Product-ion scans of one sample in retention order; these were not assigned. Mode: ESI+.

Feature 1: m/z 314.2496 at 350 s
95.087	11
97.110	16
110.965	14
123.119	15
130.049	16
131.113	14
149.097	12
181.076	14
199.138	12
225.214	14
242.099	12
267.299	14
278.286	41
279.184	12
279.230	23
279.277	14
289.344	19
294.223	15
296.261	12
296.296	100
297.296	52
312.168	12

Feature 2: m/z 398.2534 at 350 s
99.047	71
109.998	77
144.102	65
205.119	68
235.016	72
238.861	91
247.145	66
255.149	68
256.088	100
257.140	63
267.161	63
281.259	80
300.279	55
312.186	58
323.075	71
339.256	55
343.681	72
346.239	58
364.182	65
385.098	80
396.289	95
396.385	95

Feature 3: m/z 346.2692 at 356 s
147.087	70
163.078	60
204.112	44
211.184	44
217.192	42
235.120	66
255.048	64
255.238	54
280.229	66
289.151	53
299.162	53
306.125	53
307.178	50
310.322	49
326.166	59
328.318	96
329.225	49
329.312	58
329.337	100
344.270	51
344.312	45
346.265	51

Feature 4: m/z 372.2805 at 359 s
137.138	30
151.883	35
217.201	32
218.214	27
227.066	36
251.137	25
269.267	38
279.194	29
307.087	28
316.310	28
328.182	30
332.091	28
335.315	27
336.261	30
336.326	100
337.258	26
353.243	23
354.228	26
354.348	31
355.071	24
355.307	25
355.341	33

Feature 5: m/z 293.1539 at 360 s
83.881	49
102.096	70
123.984	54
138.046	54
160.136	100
161.142	41
166.158	30
170.002	51
172.997	53
203.032	57
207.151	65
215.127	53
240.130	74
241.208	47
253.214	28
254.089	25
266.293	54
266.969	27
277.212	57
291.189	47

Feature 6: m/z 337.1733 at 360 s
151.043	43
154.922	44
164.150	41
165.965	48
175.113	24
218.870	27
221.152	43
227.063	44
241.010	46
244.993	71
264.196	33
271.194	21
276.192	19
279.201	41
291.195	42
294.185	41
299.145	29
299.173	34
325.103	33
334.344	31
335.072	30
335.218	100

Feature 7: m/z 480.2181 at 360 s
172.929	19
172.989	22
211.158	18
213.111	16
241.028	17
255.175	19
266.859	20
271.212	21
308.285	21
332.940	18
334.912	23
339.288	100
340.293	19
341.284	21
378.286	20
403.305	24
403.981	18
442.321	17
443.292	22
444.236	17
465.402	19
476.801	17

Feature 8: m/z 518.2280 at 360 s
125.066	66
159.125	69
169.072	68
175.142	64
184.080	58
187.070	56
210.112	58
217.107	52
227.120	51
227.198	52
370.238	74
370.334	53
381.241	53
396.202	57
417.335	65
428.150	58
456.879	58
473.353	53
492.235	55
513.270	60
514.967	65
515.346	100

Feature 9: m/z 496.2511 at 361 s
104.108	64
124.999	51
133.090	54
144.954	51
157.087	58
180.797	69
184.076	65
335.214	57
358.145	58
426.101	53
443.765	70
455.272	53
457.198	86
461.306	59
480.297	63
487.257	63
493.268	100
493.299	52
494.276	55
494.308	59
494.345	59
496.259	58

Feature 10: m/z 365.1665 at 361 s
140.890	66
185.058	76
189.139	88
201.069	90
233.095	74
243.097	60
251.118	62
275.197	72
282.141	64
286.160	100
294.154	95
303.349	64
309.137	79
325.178	69
329.243	74
347.154	64
350.353	66
358.085	83
363.192	78
363.217	88
363.254	86
363.290	57

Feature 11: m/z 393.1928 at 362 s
91.881	26
149.032	42
167.033	45
169.002	39
177.168	36
197.028	36
199.118	35
205.196	31
206.198	26
207.154	30
214.013	36
217.116	39
229.207	39
248.194	38
277.185	48
338.271	39
351.174	42
364.178	34
373.320	38
378.332	35
391.241	100
391.309	30

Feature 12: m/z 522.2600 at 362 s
132.881	18
184.074	100
191.186	17
211.134	18
227.204	20
279.190	22
280.182	20
292.235	19
297.079	22
305.241	19
344.226	20
414.703	20
427.277	21
461.186	17
462.152	20
504.348	34
507.321	19
519.336	31
519.475	18
519.978	21
520.298	44
520.345	19

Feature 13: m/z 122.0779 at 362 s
82.113	35
102.016	37
103.923	40
104.014	22
105.959	28
106.070	100
107.071	43
108.080	44
120.086	32

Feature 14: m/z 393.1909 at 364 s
111.059	87
149.141	80
156.136	67
168.041	89
213.120	75
215.188	78
217.125	82
228.154	76
240.127	71
243.165	93
253.220	95
258.975	87
273.252	71
285.181	67
309.162	100
333.245	67
349.702	89
371.146	75
372.209	80
386.188	65
389.304	93
391.167	84

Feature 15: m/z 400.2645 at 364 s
141.018	35
144.102	28
205.136	28
215.062	24
223.140	25
231.085	30
251.064	24
263.133	25
269.963	27
273.151	24
281.085	27
283.265	25
284.154	27
296.290	37
355.153	24
356.171	32
379.727	34
382.112	25
385.328	25
397.289	31
398.189	29
398.323	100

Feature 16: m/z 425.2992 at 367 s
114.104	26
149.131	18
192.068	18
257.060	21
283.235	20
289.161	23
293.211	19
318.157	21
322.315	100
323.312	40
324.324	17
334.970	18
335.345	18
341.213	19
365.140	30
383.124	18
386.149	18
411.177	19
423.214	20
423.251	17
423.300	17
425.293	19

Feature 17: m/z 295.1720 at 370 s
78.897	34
80.868	22
133.097	24
137.091	24
146.988	24
151.121	25
153.090	32
157.120	30
160.135	100
161.134	25
164.798	30
193.126	34
219.209	19
221.127	26
232.105	23
243.205	23
251.241	21
255.229	20
256.247	28
279.237	50
293.208	52
293.252	78

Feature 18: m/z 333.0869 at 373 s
106.060	71
112.997	58
161.133	75
216.111	57
221.114	70
228.201	41
236.070	51
253.213	55
283.919	42
291.195	54
293.202	59
295.134	53
295.230	51
305.150	80
312.326	49
313.274	71
322.210	51
323.225	65
324.210	41
331.080	43
331.188	95
331.225	100

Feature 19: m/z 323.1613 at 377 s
131.002	100
148.117	100
168.095	54
193.186	71
200.798	100
205.076	58
230.211	80
246.919	58
274.893	66
275.200	46
281.088	46
294.796	85
300.692	69
302.174	69
304.198	71
307.222	68
310.051	68
320.732	36
321.145	59
321.245	75
321.278	41

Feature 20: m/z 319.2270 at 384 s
87.987	50
139.147	37
151.101	51
200.220	33
228.935	40
243.022	56
245.077	42
260.810	41
263.236	27
273.216	37
281.092	34
291.195	29
301.214	42
303.234	51
317.207	100

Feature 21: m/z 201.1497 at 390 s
97.059	10
103.076	78
117.091	60
147.841	100
151.043	60
158.965	90
159.187	66
159.949	48
181.153	74
199.124	62

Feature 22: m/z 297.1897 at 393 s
121.103	44
122.943	52
123.080	48
123.115	47
127.111	58
133.103	55
135.065	51
135.088	71
135.126	75
137.131	82
163.108	54
181.132	45
183.144	54
223.205	48
224.131	59
233.226	68
257.240	100
279.234	65
280.242	65
295.097	58
295.155	54
295.206	59

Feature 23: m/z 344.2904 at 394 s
105.003	55
123.119	42
163.077	48
166.080	41
182.931	51
221.217	47
234.291	52
249.104	37
261.109	34
261.219	53
271.748	51
273.062	37
284.284	40
299.083	48
326.159	37
326.241	73
326.277	50
326.345	100
327.342	90
328.398	41
342.217	49
342.265	50

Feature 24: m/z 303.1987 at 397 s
95.086	42
105.072	51
109.105	47
119.083	45
137.136	60
151.151	60
163.149	54
174.074	55
194.203	63
211.204	51
212.216	44
220.076	82
229.215	72
251.105	60
263.782	14
269.312	29
283.252	47
285.195	67
285.244	100
286.241	100
301.104	49
301.138	47

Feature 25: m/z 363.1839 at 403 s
140.996	64
143.003	68
147.003	58
161.031	64
187.972	54
199.039	80
201.168	76
213.012	61
223.134	61
240.266	71
250.025	68
269.143	58
283.054	76
283.136	71
299.142	100
302.210	58
318.001	58
323.318	71
327.234	56
342.217	56
361.138	68
361.241	64

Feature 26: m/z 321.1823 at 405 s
105.074	45
121.105	55
131.011	64
139.112	45
173.141	49
189.807	32
193.162	45
199.028	32
207.188	46
232.782	45
242.148	51
247.745	36
250.195	36
259.164	35
261.177	40
268.963	35
274.960	54
281.212	48
285.242	54
319.112	41
319.127	36
319.223	100

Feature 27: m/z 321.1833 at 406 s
105.068	37
135.083	24
175.060	56
183.087	53
193.155	62
195.119	43
199.025	33
238.022	43
242.182	44
246.156	32
257.137	40
261.189	46
264.960	30
275.197	34
279.207	27
279.922	32
301.228	43
305.241	23
309.253	36
319.123	42
319.163	41
319.222	100

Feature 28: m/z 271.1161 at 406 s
129.095	85
139.119	56
140.116	76
144.810	22
147.118	67
158.964	75
160.138	56
170.849	60
180.062	62
183.178	69
207.179	100
215.211	51
225.186	71
228.207	67
229.225	55
243.031	78
243.217	95
253.143	40

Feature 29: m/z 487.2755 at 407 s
97.068	69
121.070	63
149.136	59
155.120	73
189.933	59
213.146	68
217.169	77
253.809	75
298.054	62
351.177	79
369.120	62
369.809	89
373.135	61
379.742	59
397.221	59
409.665	58
413.237	72
426.203	73
431.239	62
468.424	100
476.740	62
485.280	61

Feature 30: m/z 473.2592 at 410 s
95.086	53
113.979	49
117.093	59
124.080	54
185.955	51
189.163	57
227.144	52
230.063	51
253.147	100
254.053	48
259.174	51
365.817	59
374.224	70
393.189	54
413.230	54
434.131	52
438.323	53
449.220	72
455.680	49
456.334	57
471.308	65
471.734	49

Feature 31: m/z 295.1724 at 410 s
127.007	47
135.118	54
137.843	44
141.988	51
142.119	53
147.114	59
149.131	46
155.031	43
160.135	82
161.144	52
175.007	64
193.101	44
195.091	50
215.199	43
233.238	51
250.229	49
257.249	48
259.202	51
271.159	50
275.201	54
293.210	59
293.242	100

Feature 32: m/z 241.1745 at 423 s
92.005	41
92.060	35
92.927	55
97.070	34
97.104	43
110.103	40
119.083	35
122.108	34
123.922	35
125.135	40
131.008	45
139.016	36
143.112	53
153.129	49
157.125	35
163.154	45
167.149	65
171.138	40
196.124	42
205.193	38
223.208	100
239.153	45

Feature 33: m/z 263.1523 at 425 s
119.057	45
129.115	40
177.160	33
207.096	42
212.226	4
241.118	25
245.233	31
261.099	38
261.131	100
263.155	34

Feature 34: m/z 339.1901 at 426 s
110.107	46
129.974	30
149.097	40
169.126	38
171.002	50
177.154	32
185.158	41
211.125	36
214.161	36
217.039	43
225.172	39
229.071	35
245.195	30
265.225	37
267.926	32
277.215	36
293.205	35
296.126	57
337.104	100
337.191	31
337.267	39
337.305	48

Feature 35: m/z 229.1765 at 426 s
99.079	61
105.031	95
125.144	38
131.111	77
137.138	55
140.994	71
145.933	32
153.023	57
177.160	52
190.867	66
193.189	68
209.181	61
212.118	100
212.202	29
213.082	71
227.151	88
227.198	59

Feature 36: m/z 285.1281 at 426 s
125.097	58
135.125	55
136.119	51
138.137	63
145.124	51
157.120	48
181.177	33
185.161	35
202.131	55
203.180	49
205.194	60
206.203	100
221.232	61
223.116	57
224.205	35
240.093	43
242.225	43
248.253	46
257.213	46
265.219	55
265.258	34
283.221	43

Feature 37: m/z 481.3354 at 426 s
95.090	48
107.091	46
111.128	51
121.102	53
139.107	66
157.165	71
163.149	47
171.135	46
205.205	47
206.200	63
221.140	59
223.206	100
224.205	55
234.126	45
298.274	51
299.248	49
314.172	47
315.001	48
343.215	47
371.200	49
432.778	57
438.719	63

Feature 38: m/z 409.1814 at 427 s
95.946	48
128.068	61
141.126	56
159.044	56
187.004	48
196.035	59
211.062	54
229.143	46
232.148	57
288.292	51
294.215	49
324.217	46
340.232	63
365.234	53
371.234	49
379.424	46
387.170	51
387.797	77
392.396	53
405.009	61
407.277	100
407.344	58

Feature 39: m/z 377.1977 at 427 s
106.125	28
122.097	41
170.077	50
190.186	33
195.125	35
241.118	35
262.004	26
267.167	41
279.157	28
287.228	32
295.264	34
297.133	54
297.181	74
339.190	32
355.247	27
359.223	30
373.039	29
374.305	32
375.098	33
375.133	25
375.191	25
375.245	100

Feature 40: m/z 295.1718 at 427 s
86.919	24
98.100	30
131.965	16
149.129	16
151.114	17
155.959	13
160.134	100
163.146	19
193.192	16
217.037	11
222.988	22
225.094	19
238.148	12
242.114	14
249.144	18
251.196	17
251.238	15
257.200	21
260.097	13
279.163	11
293.205	18
293.240	40

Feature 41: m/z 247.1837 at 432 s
112.931	20
112.995	17
176.805	16
193.123	17
209.190	33
213.073	8
228.851	11
229.217	100
229.734	8
229.798	7
229.897	7
230.220	35
232.081	11
245.106	17
245.133	16

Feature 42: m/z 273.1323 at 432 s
80.104	18
96.094	18
103.081	14
104.858	8
120.086	15
125.108	13
126.103	19
131.111	16
138.123	12
158.961	13
189.166	15
193.979	20
211.204	17
212.216	38
213.201	13
229.216	42
230.222	100
231.235	26
248.229	27
256.148	17
271.166	13
271.207	10

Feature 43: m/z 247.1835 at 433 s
117.092	24
133.113	35
135.116	30
141.096	40
147.099	19
147.121	30
155.012	20
155.066	44
173.133	23
189.095	10
191.175	34
209.155	10
209.190	22
209.213	27
220.088	12
229.217	100
229.243	41
230.223	30
245.095	22
245.193	31

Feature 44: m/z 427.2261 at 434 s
151.151	53
153.021	64
175.150	55
205.099	51
264.280	59
267.184	53
294.212	73
311.676	100
320.148	61
320.173	72
322.313	51
325.225	57
347.180	62
354.194	74
356.768	55
359.035	64
381.765	87
385.187	58
411.363	54
425.211	53
425.255	72
425.497	70

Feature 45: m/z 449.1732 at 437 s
126.007	23
145.112	17
155.009	18
251.014	23
259.972	11
297.124	12
313.164	23
323.235	13
328.264	17
365.269	15
369.297	100
369.912	20
370.302	60
371.297	13
372.117	16
404.305	14
407.187	13
407.227	12
446.305	27
447.100	14
447.261	13
447.391	12

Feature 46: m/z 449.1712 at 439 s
99.083	15
106.047	14
175.142	16
193.088	12
205.116	13
235.138	15
249.119	17
283.188	12
314.994	14
320.169	17
324.224	15
343.355	16
347.272	15
365.230	19
369.298	100
370.301	24
383.774	21
390.687	13
424.262	17
428.244	12
447.189	13
447.317	27

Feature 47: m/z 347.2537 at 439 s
140.918	17
156.188	31
174.095	19
178.998	8
208.106	17
219.209	16
221.235	17
251.247	18
252.248	19
253.248	18
261.109	18
268.037	5
274.194	18
287.192	17
313.280	15
327.270	15
327.749	19
345.145	20
345.220	15
345.331	19
347.252	100

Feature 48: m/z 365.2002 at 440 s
98.980	72
151.151	81
158.959	57
167.105	74
178.168	21
197.006	66
248.984	75
278.090	77
294.987	47
319.728	100
341.290	87
356.730	87
363.153	70
363.268	77
365.200	68

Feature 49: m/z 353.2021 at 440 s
101.038	12
123.108	15
165.130	12
169.064	12
223.205	12
231.163	20
233.128	21
264.241	12
293.178	17
296.120	12
296.270	13
296.308	13
303.305	15
308.151	16
311.138	14
313.297	13
321.310	12
331.308	26
338.343	100
351.224	13
351.258	13
351.286	18

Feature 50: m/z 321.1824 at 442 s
117.130	61
160.133	46
163.111	61
171.122	63
174.185	45
201.001	36
232.734	38
233.074	62
238.821	49
241.195	49
253.733	18
255.000	37
277.122	40
277.212	46
278.217	55
283.282	48
294.321	26
295.217	45
317.831	39
319.138	42
319.224	100

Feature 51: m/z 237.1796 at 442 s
95.086	14
109.100	78
118.149	48
121.104	51
123.117	41
125.103	61
135.120	26
136.126	46
137.131	41
138.044	34
140.116	52
141.046	50
149.136	56
163.149	19
178.168	13
180.105	28
181.159	36
195.167	50
197.121	38
219.212	100
220.218	41
235.172	49

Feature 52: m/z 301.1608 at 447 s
106.027	24
107.089	23
145.064	8
161.134	28
199.171	16
200.150	15
217.207	10
219.208	27
225.228	26
235.208	17
236.217	33
237.229	28
245.118	29
253.223	19
254.228	22
265.148	20
271.228	25
283.258	16
299.193	100
299.341	24

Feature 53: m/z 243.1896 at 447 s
95.084	71
109.102	100
114.854	54
117.098	49
123.126	52
139.113	63
145.102	58
153.130	57
163.146	43
163.162	60
167.144	57
171.143	42
172.118	42
184.063	44
188.176	43
207.214	44
207.245	51
211.122	61
223.119	61
226.146	42
241.168	56
241.220	42

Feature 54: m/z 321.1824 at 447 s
76.078	36
91.921	29
119.877	34
151.121	41
155.158	34
179.149	48
199.112	28
199.151	38
200.806	24
205.056	30
244.906	37
250.897	40
269.211	31
273.144	39
278.219	37
279.220	33
299.189	34
314.232	20
314.860	23
319.134	27
319.223	100
319.322	19

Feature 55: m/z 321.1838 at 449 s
75.940	53
131.002	53
152.119	46
171.093	49
179.147	49
187.179	39
194.037	38
225.740	49
241.192	47
249.207	40
250.154	45
262.168	41
274.761	64
276.791	37
277.218	86
283.305	40
299.200	51
299.930	32
301.221	56
319.105	59
319.138	41
319.221	100

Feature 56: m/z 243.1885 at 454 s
97.110	70
98.966	46
101.064	58
103.081	96
109.113	57
111.084	51
117.094	64
121.103	55
143.107	55
149.135	100
153.124	58
158.861	54
163.154	58
187.172	70
191.128	76
201.089	57
201.187	50
202.188	52
226.793	48
227.141	67
241.175	68
243.187	54

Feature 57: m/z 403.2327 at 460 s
133.987	16
147.116	20
171.139	100
172.138	40
240.139	16
241.047	19
319.194	21
336.253	10
338.911	13
343.182	11
374.871	19
383.159	18
383.320	16
400.799	15
401.113	15
401.145	16
401.258	28
401.322	13
403.238	21

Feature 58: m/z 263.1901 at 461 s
105.070	75
107.089	77
112.993	62
119.085	57
122.105	62
137.129	60
138.901	63
152.111	57
163.149	66
177.162	58
180.190	65
181.054	91
208.180	71
217.201	66
218.193	74
219.209	65
221.087	74
244.087	66
245.224	100
246.236	88
261.131	86
261.136	86

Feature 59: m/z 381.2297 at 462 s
111.118	25
115.088	24
157.972	27
177.149	26
196.068	26
229.023	32
290.289	25
295.213	22
298.127	22
298.172	23
317.160	25
325.210	24
329.214	24
338.166	29
339.170	44
341.249	21
343.145	28
357.215	39
378.339	26
379.282	100
379.336	24
379.347	32

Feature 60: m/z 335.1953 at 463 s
140.116	91
143.894	38
163.111	87
164.007	76
192.101	73
227.201	95
247.817	45
251.875	60
292.228	42
307.205	91
307.240	100
308.207	89
317.153	53
323.730	29
324.837	25
325.205	67
325.806	65
332.105	71
333.078	84
333.151	93

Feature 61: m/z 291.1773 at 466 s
112.076	22
143.131	17
160.136	100
175.967	5
221.114	18
234.166	22
273.221	16
276.129	26
289.120	41
289.144	15

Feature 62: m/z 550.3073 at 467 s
111.082	32
158.017	43
173.078	38
212.066	42
231.109	41
242.972	30
267.278	34
281.185	41
283.148	33
294.147	39
296.181	37
298.195	30
303.217	38
375.279	33
400.333	35
433.329	30
509.318	29
518.740	30
528.006	41
532.405	30
548.387	100
548.467	32

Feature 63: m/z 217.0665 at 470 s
105.912	100
132.869	71
198.114	69
200.130	33
208.063	69

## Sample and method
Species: Homo sapiens
Instrument: maXis
Material: skin swab
Method: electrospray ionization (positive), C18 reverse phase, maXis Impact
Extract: ethanol-water (1:1)
Clinical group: healthy
Dataset: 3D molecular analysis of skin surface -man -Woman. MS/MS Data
